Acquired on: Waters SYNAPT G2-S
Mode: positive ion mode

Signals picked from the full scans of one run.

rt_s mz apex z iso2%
808 487.150 6.1e2 - -
809 213.071 8.3e2 - -
809 298.144 6.9e2 - -
815 392.239 6.3e2 - -
818 459.468 6.5e2 - -
824 136.060 1.1e3 - -
824 430.153 7.2e2 - -
825 315.080 2.1e3 1 -
825 359.119 1.7e3 - -
825 401.115 1.2e3 - -
825 268.100 1.1e3 - -
825 402.092 1.0e3 1 -
825 446.129 1.0e3 - -
825 386.118 8.2e2 - -
825 681.566 6.3e2 1 -
825 459.462 6.1e2 - -
826 299.106 2.7e3 1 -
826 252.141 1.4e3 - -
826 288.083 6.3e2 - -
826 168.045 6.3e2 - -
827 236.146 2.2e3 1 -
827 375.093 2.0e3 - -
827 310.127 6.5e2 - -
827 310.164 5.9e2 - -
827 208.166 5.9e2 - -
831 765.630 1.2e3 - -
831 738.614 9.8e2 1 -
831 136.060 9.4e2 - -
832 289.067 1.0e3 - -
832 275.102 7.4e2 - -
832 778.645 6.1e2 1 -
833 764.629 2.3e3 1 21
833 310.127 5.7e2 - -
835 231.063 1.4e3 1 -
837 402.095 1.1e3 1 20
837 793.661 6.4e2 1 -
838 800.236 7.1e2 1 34
839 752.630 7.6e2 - -
840 758.210 3.1e4 1 55
840 792.659 1.1e3 - -
840 779.139 5.7e2 2 -
842 799.239 7.0e2 1 66
843 487.499 2.3e3 - -
843 792.663 7.2e2 - -
844 832.229 3.9e4 1 64
845 515.530 4.8e3 - -
848 764.623 9.9e2 - -
850 765.510 7.9e2 - -
851 766.517 6.3e2 - -
852 342.013 7.7e2 - -
853 516.534 9.9e2 1 -
853 422.465 7.4e2 - -
854 749.535 6.0e2 - -
856 571.588 7.2e2 - -
857 429.082 9.6e2 - -
857 268.975 6.0e2 - -
857 400.979 5.7e2 - -
860 281.047 2.3e3 - -
860 570.588 1.7e3 - -
860 326.961 9.6e2 - -
860 266.995 8.3e2 - -
860 416.030 7.4e2 - -
860 542.558 5.6e2 - -
861 355.064 2.4e3 - -
861 341.013 1.5e3 - -
861 207.029 6.4e2 - -
861 808.723 6.3e2 - -
864 571.592 8.3e2 1 -
864 503.099 8.1e2 - -
864 814.592 6.3e2 - -
864 794.711 5.6e2 - -
867 207.030 6.7e2 - -
868 796.725 7.4e2 1 -
869 415.030 1.4e3 - -
870 822.740 7.7e2 - -
870 808.731 6.3e2 - -
870 221.081 5.9e2 - -
871 820.725 8.0e2 1 -
873 810.745 7.6e2 - -
876 522.589 1.5e3 1 -
876 282.047 7.1e2 - -
877 843.670 6.6e2 1 -
877 817.658 6.1e2 - -
877 357.062 6.1e2 - -
878 824.758 7.6e2 1 -
879 356.065 9.5e2 - -
879 848.758 6.8e2 - -
881 150.110 7.1e2 - -
882 762.219 7.9e2 - -
882 810.739 7.6e2 - -
883 688.188 1.5e3 - -
883 275.101 6.0e2 - -
885 651.556 1.1e3 - -
885 570.588 7.4e2 - -
889 550.619 1.2e4 1 9
889 691.588 1.9e3 - -
889 207.029 7.6e2 - -
889 707.579 6.3e2 - -
889 682.570 6.0e2 - -
890 665.572 4.9e3 1 -
892 845.685 5.7e2 - -
893 149.024 7.9e2 - -
894 707.583 6.5e2 - -
894 331.056 5.7e2 - -
896 322.342 9.9e2 - -
896 836.236 8.2e2 - -
897 355.363 9.8e2 - -
897 429.082 7.4e2 - -
898 401.210 6.8e2 - -
900 667.580 7.4e2 - -
900 340.371 6.2e2 - -
901 692.590 9.9e2 - -
903 339.368 2.3e3 - -
903 402.404 6.9e2 - -
905 681.566 1.3e3 - -
908 194.151 8.8e2 - -
914 763.206 8.1e2 - -
919 194.076 7.4e2 - -
921 516.532 7.0e2 - -
924 150.110 1.0e3 - -
924 705.118 6.1e2 - -
928 312.150 5.8e2 - -
929 528.505 5.8e2 - -
938 792.653 6.7e2 1 -
938 287.087 5.9e2 - -
939 332.349 5.9e2 - -
942 614.171 8.5e2 - -
943 692.595 6.2e2 - -
944 348.322 6.5e2 - -
945 169.131 9.1e2 - -
946 352.120 5.8e2 - -
947 763.206 8.8e2 - -
947 837.226 7.1e2 - -
953 779.139 8.3e2 - -
953 689.195 6.2e2 - -
959 429.083 7.3e2 - -
964 681.575 5.6e2 - -
968 279.089 8.1e2 - -
969 334.131 6.5e2 - -
969 800.236 5.9e2 - -
970 684.192 2.1e4 - -
971 610.174 1.3e4 1 45
971 687.191 4.5e3 - -
971 265.112 2.7e3 - -
971 681.567 1.2e3 - -
971 439.165 9.6e2 - -
971 516.533 7.8e2 - -
971 331.056 7.5e2 - -
971 275.101 7.1e2 - -
972 536.156 3.4e3 - -
972 182.188 1.0e3 - -
973 685.193 1.2e4 - -
973 230.245 1.0e3 - -
973 401.210 7.0e2 1 -
973 707.124 5.6e2 - -
974 281.085 4.0e3 1 -
974 388.387 1.9e3 - -
974 375.092 1.2e3 - -
974 614.170 9.4e2 - -
974 366.404 6.0e2 - -
974 376.352 5.5e2 - -
975 686.191 9.5e3 - -
975 537.157 1.9e3 - -
975 692.593 8.4e2 - -
975 689.189 7.4e2 - -
975 402.403 6.5e2 - -
975 539.154 5.6e2 - -
976 326.373 1.3e3 - -
976 209.151 8.7e2 - -
976 312.151 7.3e2 - -
978 226.177 9.2e2 - -
978 359.119 7.1e2 - -
979 423.192 1.5e3 1 -
979 570.589 8.3e2 1 -
979 706.121 6.5e2 - -
979 792.658 6.1e2 - -
979 258.276 6.0e2 - -
980 269.299 8.2e2 - -
980 682.572 7.1e2 - -
981 352.121 8.8e2 - -
981 460.471 7.1e2 - -
981 389.391 6.7e2 - -
982 688.189 2.1e3 - -
982 285.330 1.1e3 - -
982 651.557 8.6e2 1 -
982 707.117 7.3e2 - -
982 530.522 7.2e2 - -
982 705.604 6.5e2 - -
983 392.240 8.4e2 - -
984 362.363 4.4e3 - -
984 226.104 1.1e3 - -
984 707.584 7.1e2 1 -
984 295.125 5.5e2 - -
988 304.057 6.2e2 - -
990 350.106 1.3e3 - -
990 415.030 1.2e3 - -
993 837.224 7.5e2 - -
998 706.121 6.1e2 - -
998 403.097 5.5e2 - -
1005 282.047 6.6e2 - -
1005 837.229 6.1e2 - -
1006 522.588 5.7e2 - -
1021 837.222 5.9e2 - -
1022 423.157 6.0e2 - -
1026 429.081 6.9e2 - -
1027 402.403 8.4e2 - -
1029 516.533 8.0e2 - -
1030 689.187 7.4e2 1 -
1030 706.129 6.9e2 - -
1034 613.172 2.5e3 - -
1035 538.155 1.3e3 - -
1036 355.064 2.2e3 - -
1036 241.268 1.1e3 - -
1037 402.091 1.5e3 1 20
1040 503.098 8.2e2 - -
1040 111.090 7.4e2 - -
1041 763.208 7.3e2 - -
1042 801.231 1.1e3 - -
1042 780.137 1.0e3 - -
1042 170.126 5.8e2 - -
1043 392.240 6.7e2 - -
1043 305.041 5.7e2 - -
1044 130.157 1.1e3 - -
1045 439.165 1.0e3 - -
1045 326.961 6.2e2 - -
1045 359.118 5.8e2 - -
1046 124.085 8.2e2 - -
1046 528.505 6.6e2 1 -
1046 416.030 5.9e2 - -
1050 681.567 9.1e2 - -
1053 666.580 8.3e2 - -
1056 357.063 5.9e2 - -
1057 801.235 1.7e3 - -
1057 614.170 9.3e2 - -
1058 836.225 1.1e3 - -
1058 160.899 6.5e2 - -
1062 802.235 1.0e3 1 37
1063 423.193 5.6e2 - -
1063 707.584 5.6e2 - -
1064 799.236 2.5e3 - -
1068 800.236 2.0e3 - -
1082 614.172 7.8e2 - -
1082 114.891 6.8e2 - -
1082 530.515 5.6e2 - -
1083 176.873 2.2e3 - -
1083 780.138 1.4e3 - -
1083 178.871 6.4e2 - -
1085 613.173 1.8e3 - -
1085 708.120 8.2e2 - -
1086 706.121 1.8e3 - -
1086 112.894 1.3e3 - -
1087 632.104 8.5e2 - -
1087 160.899 8.3e2 - -
1090 801.234 1.4e3 1 -
1092 780.139 1.8e3 - -
1093 633.100 7.6e2 1 -
1094 439.165 1.2e3 - -
1094 139.913 6.7e2 - -
1096 705.120 2.4e3 - -
1096 707.119 1.5e3 - -
1096 631.102 1.4e3 - -
1099 781.137 1.5e3 - -
1103 706.122 1.5e3 - -
1105 782.137 9.2e2 - -
1105 802.233 7.6e2 1 -
1108 779.138 2.3e3 - -
1110 781.145 1.2e3 - -
1126 269.299 6.4e2 - -
1127 708.116 6.6e2 - -
1128 158.010 2.3e3 1 -
1128 360.952 5.7e2 - -
1129 538.153 6.1e2 - -
1134 102.966 6.5e2 - -
1135 707.122 7.9e2 - -
1140 307.047 8.0e2 - -
1143 414.946 8.7e2 - -
1147 260.953 6.6e2 - -
1148 802.234 8.9e2 - -
1150 762.212 6.5e2 - -
1161 204.980 8.4e2 - -
1163 214.950 8.4e2 - -
1164 256.960 1.0e4 1 3
1164 240.983 1.6e3 1 23
1164 142.032 7.3e2 - -
1164 401.210 5.7e2 - -
1166 415.030 7.4e2 - -
1169 613.175 8.9e2 - -
1173 338.962 1.3e3 - -
1173 247.027 9.6e2 1 -
1174 570.587 6.3e2 - -
1175 124.022 1.5e3 - -
1177 503.101 5.7e2 - -
1179 140.000 3.6e3 - -
1181 182.187 6.4e2 - -
1188 281.048 7.7e2 - -
1196 688.193 7.0e2 - -
1202 142.033 7.8e2 - -
1204 159.005 8.9e2 - -
1209 613.172 9.9e2 - -
1211 279.089 7.1e2 - -
1216 802.234 7.4e2 - -
1217 762.208 1.2e3 - -
1220 537.162 6.6e2 - -
1222 356.064 6.1e2 - -
1223 538.154 6.9e2 - -
1225 780.142 9.4e2 - -
1229 780.133 7.2e2 - -
1230 688.183 8.4e2 - -
1242 801.243 6.5e2 - -
1244 124.022 1.2e3 - -
1244 706.121 8.5e2 - -
1249 159.005 7.0e2 - -
1264 705.122 1.1e3 - -
1265 247.032 6.2e2 - -
1269 281.047 1.0e3 - -
1273 762.201 8.4e2 - -
1283 836.217 9.0e2 1 -
1288 779.135 1.2e3 - -
1292 802.234 6.6e2 - -
1308 782.138 5.6e2 - -
1311 781.133 5.5e2 - -
1313 762.219 5.8e2 - -
1313 665.575 5.6e2 - -
1317 801.240 1.1e3 - -
1317 307.048 5.9e2 - -
1321 142.033 5.8e2 - -
1325 800.237 1.6e3 - -
1328 402.403 5.5e2 - -
1332 402.091 6.8e2 - -
1334 836.231 8.4e2 - -
1335 112.894 9.3e2 - -
1336 439.169 8.1e2 - -
1336 375.093 6.8e2 - -
1337 781.139 1.0e3 - -
1345 836.225 1.0e3 1 -
1352 182.188 6.6e2 - -
1353 536.159 1.4e3 - -
1353 762.213 9.3e2 - -
1354 551.623 1.2e3 - -
1354 801.244 6.4e2 - -
1361 355.067 8.7e2 - -
1364 802.236 6.5e2 - -
1367 781.144 6.2e2 - -
1378 688.189 1.0e3 - -
1399 665.572 6.7e2 - -
1400 144.099 6.4e2 - -
1403 422.464 6.0e2 - -
1412 763.206 5.6e2 - -
1421 570.586 6.1e2 - -
1444 538.158 5.6e2 - -
1457 707.113 6.6e2 - -
1469 802.233 7.9e2 - -
1470 613.172 1.0e3 - -
1473 265.111 7.0e2 - -
1477 158.010 6.0e2 - -
1478 392.239 6.1e2 - -
1479 375.092 7.6e2 1 -
1480 389.389 5.8e2 - -
1487 780.142 6.6e2 - -
